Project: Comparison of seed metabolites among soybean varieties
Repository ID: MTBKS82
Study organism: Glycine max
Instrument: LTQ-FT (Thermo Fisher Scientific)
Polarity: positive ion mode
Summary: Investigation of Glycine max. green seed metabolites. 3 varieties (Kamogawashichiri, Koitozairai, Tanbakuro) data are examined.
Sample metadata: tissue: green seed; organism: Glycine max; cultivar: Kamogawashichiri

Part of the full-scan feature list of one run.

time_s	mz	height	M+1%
2653	727.526	1.0e3	-
2653	1132.613	9.0e2	-
2653	810.327	8.7e2	-
2655	339.345	3.5e3	-
2658	551.352	2.4e3	-
2658	858.559	1.7e3	-
2658	188.017	1.1e3	-
2663	1139.699	1.6e3	-
2663	810.393	1.0e3	-
2666	338.346	2.4e3	-
2666	1123.761	1.5e3	-
2666	338.350	1.4e3	-
2669	727.511	2.4e3	-
2669	378.016	2.1e3	-
2669	859.562	1.3e3	-
2669	1140.567	1.3e3	-
2671	1125.712	1.2e3	-
2674	338.334	2.0e3	-
2674	747.518	1.5e3	-
2674	713.513	1.2e3	-
2676	540.947	3.8e3	-
2676	707.415	1.1e3	-
2679	1123.708	4.6e3	-
2679	1104.708	1.6e3	-
2679	235.168	1.1e3	-
2679	1133.663	9.6e2	-
2679	169.170	9.3e2	-
2679	117.589	8.9e2	-
2679	377.031	8.7e2	-
2682	687.524	8.4e2	-
2682	1133.831	8.4e2	-
2687	376.019	1.9e3	-
2687	711.462	9.6e2	-
2689	686.520	2.2e3	-
2689	308.001	1.5e3	-
2689	709.500	1.3e3	-
2692	391.284	1.9e3	-
2692	702.507	1.6e3	-
2695	726.508	3.2e3	-
2695	1123.820	1.1e3	-
2695	1124.768	1.1e3	-
2700	1494.676	1.4e3	-
2700	1120.695	1.2e3	-
2700	1119.641	1.1e3	-
2700	1101.828	1.1e3	-
2700	739.513	1.0e3	-
2700	559.343	8.0e2	-
2703	1118.552	8.7e2	-
2703	1132.569	8.6e2	-
2703	1119.601	8.5e2	-
2706	235.177	2.6e3	-
2706	708.435	1.4e3	-
2706	674.439	1.1e3	-
2706	609.243	9.6e2	-
2708	1124.710	2.6e3	-
2708	811.920	1.9e3	-
2708	573.488	1.0e3	-
2711	378.016	2.0e3	-
2711	810.872	1.1e3	-
2711	810.942	1.1e3	-
2711	810.961	1.0e3	-
2711	717.527	9.1e2	-
2714	608.274	1.3e3	-
2714	188.017	1.1e3	-
2714	703.510	9.6e2	-
2714	611.288	8.6e2	-
2714	380.014	8.2e2	-
2717	379.038	3.6e3	-
2717	376.019	1.9e3	-
2717	626.279	1.5e3	-
2717	709.500	8.6e2	-
2719	377.043	1.7e3	-
2722	1118.644	1.4e3	-
2722	700.490	1.1e3	-
2725	1132.706	1.8e3	-
2725	687.496	1.6e3	-
2725	309.998	1.3e3	-
2725	1102.832	9.6e2	-
2725	701.494	8.2e2	-
2728	1121.732	1.5e3	-
2728	607.266	8.1e2	-
2728	405.199	8.0e2	-
2731	1119.781	1.7e3	-
2731	707.415	1.0e3	-
2731	1134.802	8.5e2	-
2731	711.517	8.4e2	-
2733	541.281	2.3e3	-
2733	1139.699	1.5e3	-
2733	559.343	9.6e2	-
2736	378.038	2.8e3	-
2736	376.019	1.7e3	-
2739	378.052	8.4e2	-
2742	1118.776	2.6e3	-
2742	377.041	2.1e3	-
2742	1140.575	9.8e2	-
2742	249.206	9.1e2	-
2745	686.448	2.6e3	-
2745	378.016	2.2e3	-
2745	707.487	8.8e2	-
2745	1147.759	8.6e2	-
2747	308.001	1.1e3	-
2747	810.393	9.4e2	-
2750	810.460	1.1e3	-
2750	610.260	8.4e2	-
2756	378.016	2.1e3	-
2756	713.513	1.0e3	-
2756	188.017	9.2e2	-
2756	1119.557	8.7e2	-
2758	687.496	1.6e3	-
2758	1133.791	1.4e3	-
2758	595.473	1.3e3	-
2761	1494.699	1.3e3	-
2767	932.630	2.5e3	58
2767	591.498	1.7e3	-
2767	725.428	1.4e3	-
2770	380.023	1.5e3	-
2770	1118.646	1.5e3	82
2770	304.641	1.2e3	-
2772	376.019	2.3e3	-
2772	753.553	2.2e3	-
2772	1139.699	1.6e3	-
2775	609.267	1.6e3	-
2775	707.477	1.0e3	-
2775	592.502	9.9e2	-
2775	1103.754	9.1e2	-
2781	561.820	1.0e3	-
2783	754.556	1.7e3	-
2783	1102.643	1.2e3	-
2783	729.526	1.0e3	-
2783	1132.574	9.9e2	-
2786	509.287	2.1e3	-
2786	811.920	2.0e3	-
2789	377.043	2.1e3	-
2792	1132.662	1.2e3	-
2795	1123.783	1.2e3	-
2795	308.001	1.2e3	-
2795	1123.819	1.1e3	-
2798	1124.765	1.4e3	50
2798	1132.614	8.4e2	-
2800	1102.753	2.0e3	-
2800	376.019	1.9e3	-
2800	1124.597	1.5e3	-
2800	1120.694	1.2e3	-
2800	1118.856	1.2e3	-
2800	1133.662	1.1e3	-
2800	743.456	8.0e2	-
2803	1132.790	1.7e3	-
2803	1102.790	1.6e3	-
2803	188.017	1.0e3	-
2803	249.206	9.5e2	-
2806	712.500	2.1e3	35
2806	117.589	1.2e3	-
2806	1119.605	8.1e2	-
2809	1102.581	1.3e3	-
2811	712.572	8.0e2	-
2814	609.267	1.6e3	-
2814	810.459	1.1e3	-
2817	712.556	1.3e3	-
2817	712.486	1.1e3	-
2820	1102.604	9.3e2	-
2822	1123.592	2.0e3	-
2822	376.019	1.6e3	-
2825	379.031	9.1e2	-
2825	1125.744	8.4e2	-
2831	1119.693	2.5e3	55
2831	469.354	2.4e3	-
2831	378.030	1.6e3	-
2831	376.048	1.5e3	-
2831	1118.629	1.4e3	-
2834	378.016	2.2e3	-
2834	1494.705	1.2e3	-
2834	1146.757	9.7e2	-
2842	379.038	3.4e3	-
2842	740.545	1.8e3	-
2842	599.410	1.7e3	-
2842	711.516	8.3e2	-
2845	435.251	1.4e3	-
2850	376.019	1.9e3	-
2850	873.581	1.0e3	-
2850	1102.645	9.9e2	-
2853	1123.707	4.4e3	72
2853	391.263	1.7e3	-
2853	1124.598	1.4e3	-
2853	741.510	1.0e3	-
2855	1135.748	1.4e3	-
2855	1118.855	1.2e3	-
2855	741.548	1.1e3	-
2855	195.639	1.0e3	-
2855	711.466	9.0e2	-
2858	391.269	2.0e3	-
2858	625.458	1.6e3	-
2858	632.393	1.4e3	-
2860	195.641	1.7e3	-
2860	1132.654	1.2e3	-
2860	1133.791	1.2e3	-
2862	391.274	3.6e3	35
2862	391.291	3.3e3	-
2862	743.487	3.1e3	-
2862	391.296	2.2e3	-
2862	391.301	1.2e3	-
